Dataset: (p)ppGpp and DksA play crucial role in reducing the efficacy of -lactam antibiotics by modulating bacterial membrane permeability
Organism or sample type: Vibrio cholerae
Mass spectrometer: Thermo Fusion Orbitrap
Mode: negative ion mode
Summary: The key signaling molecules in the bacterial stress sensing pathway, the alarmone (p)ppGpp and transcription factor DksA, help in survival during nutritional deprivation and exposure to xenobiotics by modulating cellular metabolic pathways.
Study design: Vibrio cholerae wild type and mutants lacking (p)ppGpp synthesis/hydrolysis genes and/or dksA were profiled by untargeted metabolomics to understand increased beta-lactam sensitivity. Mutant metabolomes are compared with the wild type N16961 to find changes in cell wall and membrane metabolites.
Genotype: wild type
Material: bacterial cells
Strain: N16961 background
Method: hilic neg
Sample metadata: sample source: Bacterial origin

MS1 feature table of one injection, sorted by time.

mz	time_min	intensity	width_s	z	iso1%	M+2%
134.9444	8.41	7.0e3	60	-	-	-
510.8601	8.41	5.1e3	55	-	-	-
390.8359	8.41	5.0e3	32	-	-	-
134.0471	8.44	4.2e4	19	1	10	-
98.9667	8.47	4.9e4	78	-	-	-
247.1705	8.47	1.7e4	124	-	-	-
112.0402	8.47	5.4e3	30	-	-	-
608.8374	8.47	5.3e3	18	-	-	-
203.0569	8.50	1.2e4	16	-	-	-
230.0759	8.50	6.7e3	11	-	-	-
194.9059	8.50	6.4e3	50	-	-	-
514.8760	8.50	5.2e3	69	-	-	-
227.1014	8.53	2.1e4	11	-	-	-
219.0309	8.53	2.0e4	12	-	-	-
246.0499	8.53	1.2e4	14	-	-	-
524.7716	8.53	8.3e3	188	-	-	-
205.0540	8.53	5.3e3	9	-	-	-
243.0754	8.56	3.1e4	14	-	-	-
228.2051	8.56	1.3e4	374	-	-	-
245.0546	8.56	6.0e3	11	-	-	-
131.0825	8.59	1.9e4	27	-	-	-
426.7941	8.59	9.7e3	145	-	-	-
134.0471	8.62	4.3e4	25	-	-	-
330.8147	8.62	1.0e4	332	-	-	-
255.1076	8.62	6.4e3	12	-	-	-
123.0279	8.62	5.1e3	74	-	-	-
101.0242	8.64	4.8e4	58	-	-	-
310.8513	8.64	1.2e4	211	-	-	-
271.0816	8.64	1.1e4	12	-	-	-
170.9021	8.67	1.1e4	128	-	-	-
630.8195	8.67	5.3e3	90	-	-	-
530.8500	8.70	5.4e3	83	-	-	-
250.9817	8.70	5.3e3	25	-	-	-
106.0409	8.73	3.6e4	136	-	-	-
148.0515	8.73	7.9e3	307	-	-	-
143.9784	8.73	5.1e3	438	-	-	-
83.0249	8.76	4.2e4	113	-	-	-
388.8384	8.76	7.1e3	30	-	-	-
178.0621	8.76	5.0e3	76	-	-	-
270.9161	8.79	1.2e4	228	-	-	-
417.3225	8.79	6.7e3	239	-	-	-
121.0400	8.79	5.5e3	112	-	-	-
306.7702	8.82	5.5e3	112	-	-	-
508.7986	8.82	5.3e3	39	-	-	-
404.7471	8.85	5.9e3	128	-	-	-
110.8999	8.85	5.1e3	64	-	-	-
346.8460	8.88	7.8e3	205	-	-	-
312.1722	8.88	7.2e3	284	-	-	-
123.0198	8.88	5.4e3	12	-	-	-
378.9044	8.88	5.4e3	128	-	-	-
392.9378	8.91	1.2e4	108	-	-	-
330.8798	8.91	8.3e3	129	-	-	-
526.7689	8.91	7.7e3	55	-	-	-
161.9445	8.91	5.8e3	25	-	-	-
115.0763	8.94	2.8e4	16	-	-	-
450.8386	8.94	1.6e4	159	-	-	-
157.0517	8.94	6.2e3	30	-	-	-
132.0202	8.94	5.5e3	117	-	-	-
380.8895	8.94	5.2e3	81	-	-	-
522.7795	8.97	6.1e3	115	-	-	-
484.8419	8.97	5.9e3	12	-	-	-
502.7898	8.97	5.3e3	64	-	-	-
134.8945	9.00	4.5e4	11	-	-	-
178.8429	9.00	1.6e4	280	-	-	-
183.1026	9.00	5.7e3	83	-	-	-
420.7213	9.00	5.2e3	19	-	-	-
121.0391	9.00	5.0e3	85	-	-	-
435.2698	9.03	1.2e4	228	-	-	-
265.1481	9.03	5.7e3	145	-	-	-
215.0328	9.03	5.1e3	156	-	-	-
215.0099	9.12	6.6e3	519	-	-	-
90.9357	9.12	6.5e3	131	-	-	-
145.0505	9.12	5.4e3	117	-	-	-
466.8703	9.15	1.1e4	214	-	-	-
336.9712	9.15	5.1e3	35	-	-	-
428.8568	9.18	9.0e3	37	-	-	-
187.0975	9.24	6.6e3	268	-	-	-
191.1077	9.24	6.4e3	179	-	-	-
240.7982	9.24	5.2e3	499	-	-	-
442.8258	9.26	8.1e3	223	-	-	-
320.7469	9.26	6.2e3	143	-	-	-
241.1810	9.29	6.6e3	230	-	-	-
205.1598	9.32	6.5e3	207	-	-	-
244.9612	9.32	6.0e3	80	-	-	-
452.8365	9.35	9.0e3	188	-	-	-
646.7934	9.35	7.5e3	117	-	-	-
320.8042	9.35	5.6e3	50	-	-	-
187.0098	9.35	5.2e3	101	-	-	-
420.7214	9.38	5.8e3	66	-	-	-
123.0562	9.41	7.1e3	108	-	-	-
272.8381	9.41	6.8e3	177	-	-	-
336.7783	9.41	5.8e3	48	-	-	-
526.8345	9.41	5.1e3	74	-	-	-
180.8400	9.44	9.0e3	50	-	-	-
134.0471	9.47	4.4e4	103	-	-	-
158.9700	9.47	3.1e4	120	-	-	-
392.7971	9.47	6.5e3	105	-	-	-
164.0464	9.47	5.5e3	34	-	-	-
83.0249	9.53	4.0e4	7	-	-	-
112.9991	9.56	5.5e3	133	-	-	-
344.8487	9.59	9.4e3	113	-	-	-
173.1182	9.59	5.2e3	60	-	-	-
318.9219	9.59	5.2e3	30	-	-	-
127.0011	9.62	4.9e4	23	-	-	-
171.1026	9.62	3.5e4	83	-	-	-
141.0555	9.62	5.4e3	94	-	-	-
354.8594	9.65	1.2e4	227	-	-	-
246.8716	9.65	7.7e3	216	-	-	-
269.2488	9.65	7.1e3	136	-	-	-
400.7578	9.65	6.9e3	96	-	-	-
144.0745	9.65	5.1e3	51	-	-	-
428.7917	9.68	9.1e3	133	-	-	-
89.0242	9.74	5.3e4	18	-	-	-
96.9599	9.74	5.8e3	262	-	-	-
132.0201	9.74	5.0e3	9	-	-	-
404.8123	9.77	7.6e3	177	-	-	-
118.0409	9.80	9.1e3	28	-	-	-
306.8353	9.80	6.3e3	154	-	-	-
436.8706	9.80	5.4e3	64	-	-	-
134.8945	9.83	4.3e4	25	-	-	-
624.7464	9.83	6.1e3	129	-	-	-
486.8155	9.83	5.2e3	39	-	-	-
506.7480	9.86	5.2e3	50	-	-	-
161.0454	9.88	9.9e3	388	-	-	-
490.7741	9.88	6.3e3	225	-	-	-
159.9652	9.91	1.3e4	250	-	-	-
132.0566	9.91	7.8e3	78	-	-	-
254.8907	9.91	6.4e3	62	-	-	-
352.8678	9.91	5.4e3	113	-	-	-
165.0407	9.94	9.4e3	101	-	-	-
326.1879	9.94	6.4e3	202	-	-	-
118.9306	9.97	1.3e4	165	-	-	-
152.0464	10.03	6.9e3	138	-	-	-
606.7768	10.03	6.0e3	25	-	-	-
162.9398	10.03	5.7e3	218	-	-	-
134.8945	10.06	4.9e4	12	-	-	-
98.9667	10.09	5.0e4	87	-	-	-
127.0011	10.09	4.5e4	18	-	-	-
325.1845	10.12	2.8e4	314	-	-	-
130.0409	10.12	6.5e3	207	-	-	-
157.1233	10.15	3.0e4	172	-	-	-
220.7929	10.15	5.3e3	83	-	-	-
172.1059	10.15	5.0e3	142	-	-	-
228.8481	10.18	9.6e3	239	-	-	-
115.0399	10.27	4.6e4	34	-	-	-
297.1532	10.27	1.6e4	383	-	-	-
141.0304	10.27	5.1e3	97	-	-	-
334.8384	10.30	9.6e3	237	-	-	-
624.7463	10.30	6.0e3	128	-	-	-
180.8400	10.33	1.2e4	69	-	-	-
139.0511	10.33	7.6e3	163	-	-	-
130.0589	10.33	6.1e3	27	-	-	-
352.9972	10.33	5.1e3	50	-	-	-
134.9444	10.36	6.2e3	58	-	-	-
436.8706	10.36	5.1e3	32	-	-	-
83.0249	10.39	4.4e4	64	-	-	-
127.0011	10.39	4.1e4	14	-	-	-
136.9414	10.39	5.1e3	106	-	-	-
171.1026	10.42	4.0e4	124	-	-	-
368.8358	10.45	3.3e4	734	-	-	-
157.0516	10.45	6.1e3	53	-	-	-
123.0086	10.45	6.1e3	225	-	-	-
173.1182	10.45	5.3e3	21	-	-	-
124.0514	10.48	6.5e3	299	-	-	-
248.8114	10.50	1.1e4	239	-	-	-
213.1497	10.50	7.0e3	402	-	-	-
134.8945	10.53	4.2e4	18	-	-	-
135.9208	10.53	1.1e4	257	-	-	-
384.7839	10.53	6.0e3	182	-	-	-
306.8535	10.53	5.4e3	110	-	-	-
115.0399	10.56	4.1e4	18	-	-	-
548.8159	10.56	1.1e4	305	-	-	-
112.9991	10.59	6.8e3	71	-	-	-
144.0746	10.59	5.1e3	27	-	-	-
98.9667	10.62	5.0e4	34	-	-	-
622.7493	10.62	6.6e3	213	-	-	-
169.0618	10.62	5.0e3	76	-	-	-
236.8613	10.65	8.7e3	168	-	-	-
372.8127	10.68	6.3e3	400	-	-	-
474.8834	10.71	1.2e4	376	-	-	-
452.8182	10.71	6.3e3	35	-	-	-
85.0041	10.77	6.3e3	51	-	-	-
183.1026	10.77	6.1e3	71	-	-	-
94.0296	10.77	5.2e3	105	-	-	-
158.9700	10.80	3.3e4	74	-	-	-
326.8252	10.80	1.3e4	316	-	-	-
177.0920	10.83	6.3e3	129	-	-	-
664.7650	10.83	5.4e3	34	-	-	-
106.0409	10.89	3.0e4	240	-	-	-
352.9971	10.89	5.3e3	58	-	-	-
140.0464	10.89	5.2e3	14	-	-	-
127.0011	10.92	4.2e4	80	-	-	-
566.7697	10.92	6.4e3	32	-	-	-
178.0621	10.92	5.3e3	238	-	-	-
566.7043	10.92	5.0e3	42	-	-	-
143.0712	10.95	4.3e4	237	-	-	-
311.1689	10.95	3.4e4	379	-	-	-
348.7863	10.95	5.7e3	143	-	-	-
352.2132	10.95	5.4e3	178	-	-	-
173.1182	10.95	5.3e3	75	-	-	-
